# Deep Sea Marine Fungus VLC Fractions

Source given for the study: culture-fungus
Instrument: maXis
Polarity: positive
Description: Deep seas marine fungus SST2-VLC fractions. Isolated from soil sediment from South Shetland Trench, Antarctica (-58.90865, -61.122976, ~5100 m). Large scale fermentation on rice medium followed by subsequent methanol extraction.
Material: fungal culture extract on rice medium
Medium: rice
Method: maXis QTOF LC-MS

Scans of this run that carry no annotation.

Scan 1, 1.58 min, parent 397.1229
ABUNDANT (above 30% of base peak)	250.0700; 222.0755; 179.0334
LESS ABUNDANT (10-30%)	280.0804; 266.0879; 223.0794; 151.0384
LOW ABUNDANCE (below 10%)	234.0751; 220.0602; 196.0605; 188.0567; 180.0358; 164.0709; 136.0608

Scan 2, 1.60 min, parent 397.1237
ABUNDANT (above 30% of base peak)	280.0809; 250.0708; 222.0756; 179.0333
LESS ABUNDANT (10-30%)	234.0760; 223.0788; 151.0385
LOW ABUNDANCE (below 10%)	365.1449; 308.0751; 266.0877; 251.0742; 220.0601; 196.0603; 188.0561; 180.0375

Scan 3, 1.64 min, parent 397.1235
ABUNDANT (above 30% of base peak)	280.0812; 250.0704; 222.0756; 179.0334
LESS ABUNDANT (10-30%)	234.0753; 223.0790; 151.0383
LOW ABUNDANCE (below 10%)	308.0761; 281.0844; 266.0878; 251.0736; 235.0784; 220.0594; 180.0370

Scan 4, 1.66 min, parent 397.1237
ABUNDANT (above 30% of base peak)	280.0808; 250.0708; 222.0757; 179.0334
LESS ABUNDANT (10-30%)	308.0759; 234.0759; 223.0793; 151.0389
LOW ABUNDANCE (below 10%)	281.0835; 266.0873; 251.0737; 208.0589; 196.0598; 188.0559; 180.0372

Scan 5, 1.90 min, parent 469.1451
ABUNDANT (above 30% of base peak)	308.0765; 280.0808; 234.0758
LESS ABUNDANT (10-30%)	281.0842; 235.0790; 179.0334
LOW ABUNDANCE (below 10%)	469.1461; 338.0875; 309.0780; 236.0559; 196.0604; 131.1171

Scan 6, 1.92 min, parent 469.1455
ABUNDANT (above 30% of base peak)	308.0760; 280.0811; 234.0757
LESS ABUNDANT (10-30%)	309.0785; 281.0843; 179.0333
LOW ABUNDANCE (below 10%)	338.0863; 294.0948; 235.0794; 196.0582; 180.0383; 151.0390; 131.1181

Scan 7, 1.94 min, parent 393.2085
ABUNDANT (above 30% of base peak)	393.2083; 149.0228
LESS ABUNDANT (10-30%)	390.1367; 167.0328
LOW ABUNDANCE (below 10%)	391.1378; 373.0538; 280.0822; 252.0860; 194.0440; 181.0491; 179.0338; 151.0389; 150.0263; 121.0270

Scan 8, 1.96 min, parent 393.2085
ABUNDANT (above 30% of base peak)	393.2087; 149.0228
LESS ABUNDANT (10-30%)	390.1366; 280.0812; 252.0863; 167.0335
LOW ABUNDANCE (below 10%)	391.1392; 373.0559; 358.1115; 195.0282; 181.0499; 179.0338; 153.0542; 151.0388; 150.0264; 121.0283

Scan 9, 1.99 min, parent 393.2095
ABUNDANT (above 30% of base peak)	393.2083; 149.0227
LESS ABUNDANT (10-30%)	390.1368; 167.0332
LOW ABUNDANCE (below 10%)	358.0627; 280.0811; 260.1047; 252.0862; 179.0327; 150.0268; 121.0278

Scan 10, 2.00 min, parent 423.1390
ABUNDANT (above 30% of base peak)	308.0754; 280.0808; 234.0759
LESS ABUNDANT (10-30%)	281.0843; 241.0700; 209.0439; 196.0603; 179.0335
LOW ABUNDANCE (below 10%)	330.0025; 309.0790; 294.0612; 282.0594; 262.0703; 248.0538; 235.0782; 208.0599; 195.0275; 194.0440; 181.0480; 151.0387; 116.0700

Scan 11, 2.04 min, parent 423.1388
ABUNDANT (above 30% of base peak)	308.0762; 294.0606; 280.0803; 241.0704; 234.0749; 179.0333
LESS ABUNDANT (10-30%)	252.0483; 248.0544; 242.0727; 209.0442; 196.0610; 194.0437; 181.0483; 151.0376; 116.0708
LOW ABUNDANCE (below 10%)	421.1675; 390.0807; 344.0757; 309.0795; 295.0635; 282.0613; 281.0855; 278.1119; 235.0791; 224.0552; 222.0753; 211.0577; 210.0483; 208.0597; 195.0279; 180.0391; 153.0532; 149.0223; 139.0376; 132.1004; 132.0428

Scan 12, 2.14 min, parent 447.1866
ABUNDANT (above 30% of base peak)	292.1174; 264.1225; 208.0599
LESS ABUNDANT (10-30%)	447.1849; 293.1212; 288.0971; 265.1263; 196.0607; 179.0333
LOW ABUNDANCE (below 10%)	417.0879; 372.0128; 317.0661; 310.0558; 236.0564; 195.0274; 194.0446; 151.0386; 131.1179; 110.0704

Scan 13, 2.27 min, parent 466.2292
ABUNDANT (above 30% of base peak)	466.2281; 208.0600
LESS ABUNDANT (10-30%)	264.1230; 222.0756; 179.0333; 175.1187
LOW ABUNDANCE (below 10%)	451.1129; 333.1065; 292.1165; 265.1264; 236.0558; 209.0630; 196.0603; 195.0286; 151.0383

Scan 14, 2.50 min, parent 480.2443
ABUNDANT (above 30% of base peak)	480.2440; 292.1174; 264.1224; 208.0600
LESS ABUNDANT (10-30%)	316.0815; 196.0603; 179.0333; 151.0383
LOW ABUNDANCE (below 10%)	478.1506; 477.1504; 476.1174; 445.1685; 444.0923; 312.0722; 293.1190; 286.0657; 265.1269; 262.1056; 230.0811; 222.0747; 209.0624; 197.0659; 195.0272; 194.0452; 131.1173; 122.0802

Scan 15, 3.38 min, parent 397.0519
ABUNDANT (above 30% of base peak)	397.0521
LESS ABUNDANT (10-30%)	395.1450; 296.0907; 250.0712; 236.0556; 222.0760; 195.0275; 194.0449; 179.0335
LOW ABUNDANCE (below 10%)	381.0639; 364.0744; 362.0923; 342.0982; 317.0640; 303.0466; 301.0307; 297.0955; 287.0879; 264.1195; 252.0525; 245.0407; 219.0266; 217.0092; 208.0589; 206.0801; 206.0440; 193.0119; 190.0492; 189.0553; 178.0480; 163.0409; 149.0236; 122.0814; 120.0815; 107.0862; 103.0552

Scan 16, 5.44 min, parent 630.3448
ABUNDANT (above 30% of base peak)	630.3445; 612.3342
LESS ABUNDANT (10-30%)	613.3367
LOW ABUNDANCE (below 10%)	614.3402; 509.2695; 499.2877; 451.2876; 450.2827; 429.3031; 428.2996; 411.2936; 410.2899; 104.0699

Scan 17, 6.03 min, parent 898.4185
ABUNDANT (above 30% of base peak)	343.0804
LESS ABUNDANT (10-30%)	736.3665; 344.0837
LOW ABUNDANCE (below 10%)	737.3690; 722.3632; 369.0958

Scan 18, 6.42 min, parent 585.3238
ABUNDANT (above 30% of base peak)	585.3225
LESS ABUNDANT (10-30%)	582.3012; 426.2582
LOW ABUNDANCE (below 10%)	583.3039; 582.3533; 581.3480; 553.2956; 453.2817; 427.2611; 423.2705; 420.2404; 418.2241; 402.2280; 394.2953; 393.3821; 382.2942; 338.2402; 337.2380; 336.3253; 324.3248; 250.1075; 208.0602; 154.0504; 114.0544; 112.1114

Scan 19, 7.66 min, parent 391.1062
ABUNDANT (above 30% of base peak)	391.1067; 301.1405; 149.0227
LESS ABUNDANT (10-30%)	389.2646; 388.3921; 167.0326; 120.9867; 113.1074
LOW ABUNDANCE (below 10%)	389.3957; 388.3003; 387.2950; 302.1428; 184.8898; 150.0265; 133.0848; 115.0357

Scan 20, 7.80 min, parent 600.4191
ABUNDANT (above 30% of base peak)	322.2709; 301.1403
LESS ABUNDANT (10-30%)	438.3564; 302.1437
LOW ABUNDANCE (below 10%)	439.3602; 323.2739; 300.2897; 128.0700

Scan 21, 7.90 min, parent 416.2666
ABUNDANT (above 30% of base peak)	416.2662
LESS ABUNDANT (10-30%)	413.2654
LOW ABUNDANCE (below 10%)	414.3555; 414.2668; 413.3960; 413.3199; 412.3946; 373.1950; 354.8812; 322.2702; 302.1431; 301.1412; 280.2598; 278.2490; 257.1130; 227.1011; 174.9387; 168.9808; 162.9056; 158.9632; 149.0226; 144.0630; 140.0682; 138.0046; 136.0612; 120.9867; 105.0695; 97.1006; 96.0775

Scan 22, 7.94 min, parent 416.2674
ABUNDANT (above 30% of base peak)	416.2666
LESS ABUNDANT (10-30%)	413.2656
LOW ABUNDANCE (below 10%)	414.4095; 414.3568; 414.2695; 414.2231; 414.1806; 413.3924; 413.3221; 322.2710; 320.2620; 301.1411; 280.2603; 245.2257; 184.8876; 162.9078; 158.9625; 140.0663; 133.0863; 128.1059; 120.9874; 96.0786

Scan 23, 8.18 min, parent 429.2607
ABUNDANT (above 30% of base peak)	429.2595
LESS ABUNDANT (10-30%)	427.3020; 158.9635
LOW ABUNDANCE (below 10%)	427.2224; 426.4076; 426.3534; 426.2577; 426.2130; 425.2133; 385.1546; 352.8463; 324.3239; 320.3021; 311.2924; 309.2755; 301.1404; 290.8981; 274.9043; 274.0297; 273.0288; 226.9519; 184.8875; 169.0251; 120.9870; 115.0354; 101.0581

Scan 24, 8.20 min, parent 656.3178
ABUNDANT (above 30% of base peak)	222.0756
LESS ABUNDANT (10-30%)	337.2731; 240.0867; 223.0790; 179.0337
LOW ABUNDANCE (below 10%)	338.2756; 220.0603

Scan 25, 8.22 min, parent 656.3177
ABUNDANT (above 30% of base peak)	222.0756
LESS ABUNDANT (10-30%)	337.2731; 240.0861; 223.0790; 179.0332
LOW ABUNDANCE (below 10%)	220.0596

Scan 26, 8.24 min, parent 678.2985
ABUNDANT (above 30% of base peak)	678.2991; 244.0574; 222.0754
LOW ABUNDANCE (below 10%)	676.2833; 674.5302; 673.5285; 608.3327; 607.3313; 457.2300; 421.2185; 420.2140; 342.0348; 245.0611; 223.0796; 179.0334

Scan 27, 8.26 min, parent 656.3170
ABUNDANT (above 30% of base peak)	222.0757
LESS ABUNDANT (10-30%)	337.2729; 240.0863; 223.0788; 179.0332

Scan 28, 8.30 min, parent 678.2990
ABUNDANT (above 30% of base peak)	678.2993; 222.0753
LESS ABUNDANT (10-30%)	244.0575
LOW ABUNDANCE (below 10%)	676.2836; 673.5264; 608.3356; 607.3316; 457.2304; 342.0335; 245.0593; 223.0791; 179.0337; 120.9869

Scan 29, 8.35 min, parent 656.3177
ABUNDANT (above 30% of base peak)	222.0758
LESS ABUNDANT (10-30%)	337.2728; 240.0865; 223.0792; 179.0333

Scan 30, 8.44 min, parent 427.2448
ABUNDANT (above 30% of base peak)	427.2444
LOW ABUNDANCE (below 10%)	425.3980; 425.2879; 425.2580; 425.2148; 424.3938; 424.3358; 423.3798; 419.7258; 321.2082; 317.2418; 315.1183; 303.2486; 302.2456; 301.1391; 287.9760; 282.8884; 273.1079; 226.9508; 212.8852; 184.8881; 184.1791; 176.9746; 171.0636; 166.9864; 158.9641; 149.1331; 149.0229; 128.0694; 120.9864; 115.0344; 111.0792; 109.1018; 107.9660; 105.0328; 95.0854

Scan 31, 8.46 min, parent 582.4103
ABUNDANT (above 30% of base peak)	304.2602; 301.1405
LESS ABUNDANT (10-30%)	580.3433; 302.1434
LOW ABUNDANCE (below 10%)	305.2634

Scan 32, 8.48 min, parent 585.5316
ABUNDANT (above 30% of base peak)	304.2605
LESS ABUNDANT (10-30%)	305.2639; 301.1404
LOW ABUNDANCE (below 10%)	302.1438

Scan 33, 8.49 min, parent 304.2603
ABUNDANT (above 30% of base peak)	304.2604
LESS ABUNDANT (10-30%)	302.1437; 301.1406
LOW ABUNDANCE (below 10%)	301.2517; 262.9669; 168.9794; 162.9065; 151.0078; 149.9458; 131.0002; 120.9861; 105.0685

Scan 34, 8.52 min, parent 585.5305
ABUNDANT (above 30% of base peak)	304.2605; 301.1404
LESS ABUNDANT (10-30%)	305.2635
LOW ABUNDANCE (below 10%)	302.1437

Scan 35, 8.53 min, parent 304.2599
ABUNDANT (above 30% of base peak)	304.2603; 301.1407
LESS ABUNDANT (10-30%)	302.1434
LOW ABUNDANCE (below 10%)	302.1883; 280.9764; 262.9675; 244.9945; 168.9798; 151.0071; 131.0013; 107.9661

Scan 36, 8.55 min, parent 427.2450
ABUNDANT (above 30% of base peak)	427.2443
LOW ABUNDANCE (below 10%)	425.2824; 425.2142; 424.3908; 423.3761; 389.2101; 385.1938; 384.1907; 383.1620; 369.1223; 366.2313; 336.3261; 328.1594; 304.2593; 303.2463; 302.2449; 301.1416; 300.1587; 299.1567; 286.9710; 282.8856; 272.9050; 268.9544; 216.0701; 215.0651; 184.8884; 184.0007; 182.0836; 169.0906; 166.9850; 158.9638; 149.0214; 144.0636; 120.9875; 109.1009; 101.0426

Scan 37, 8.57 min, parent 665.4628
ABUNDANT (above 30% of base peak)	384.1921; 304.2602; 301.1395
LESS ABUNDANT (10-30%)	607.3297; 385.1951; 313.2735; 120.9870
LOW ABUNDANCE (below 10%)	663.4641; 663.3335; 608.3321; 385.2329; 379.2799; 305.2630; 302.1442; 274.9039; 256.9614; 184.8868

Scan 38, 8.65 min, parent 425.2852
ABUNDANT (above 30% of base peak)	425.2860
LESS ABUNDANT (10-30%)	120.9869
LOW ABUNDANCE (below 10%)	423.7808; 423.3762; 423.2787; 423.2334; 422.2837; 422.2409; 385.2337; 385.1899; 384.1925; 383.2357; 382.2034; 366.2302; 366.1943; 342.2728; 315.1200; 302.2448; 301.1405; 286.9731; 244.1413; 243.1270; 239.1453; 220.9346; 218.9852; 215.0614; 184.8887; 172.1402; 166.9872; 158.9637; 149.0233; 144.0622; 140.0670; 136.0195; 127.1114; 112.9971

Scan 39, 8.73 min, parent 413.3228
ABUNDANT (above 30% of base peak)	413.3225
LOW ABUNDANCE (below 10%)	410.3766; 410.3257; 410.2899; 392.3159; 357.2044; 301.1402; 274.0320; 273.0281; 158.9630; 120.9865; 114.0541; 107.9663

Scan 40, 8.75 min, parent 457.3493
ABUNDANT (above 30% of base peak)	457.3485
LESS ABUNDANT (10-30%)	413.1833
LOW ABUNDANCE (below 10%)	455.3245; 455.2768; 455.1866; 454.4382; 454.3193; 454.2887; 453.3150; 453.2962; 436.3706; 414.1871; 413.2653; 324.9498; 301.1384; 288.1389; 284.9492; 282.2812; 274.0341; 273.0291; 268.9501; 256.9624; 242.8468; 197.0210; 187.0364; 185.8891; 184.8882; 175.0349; 158.9625; 149.0231; 140.9959; 134.0887; 132.9861; 131.1186; 120.9870; 107.9672
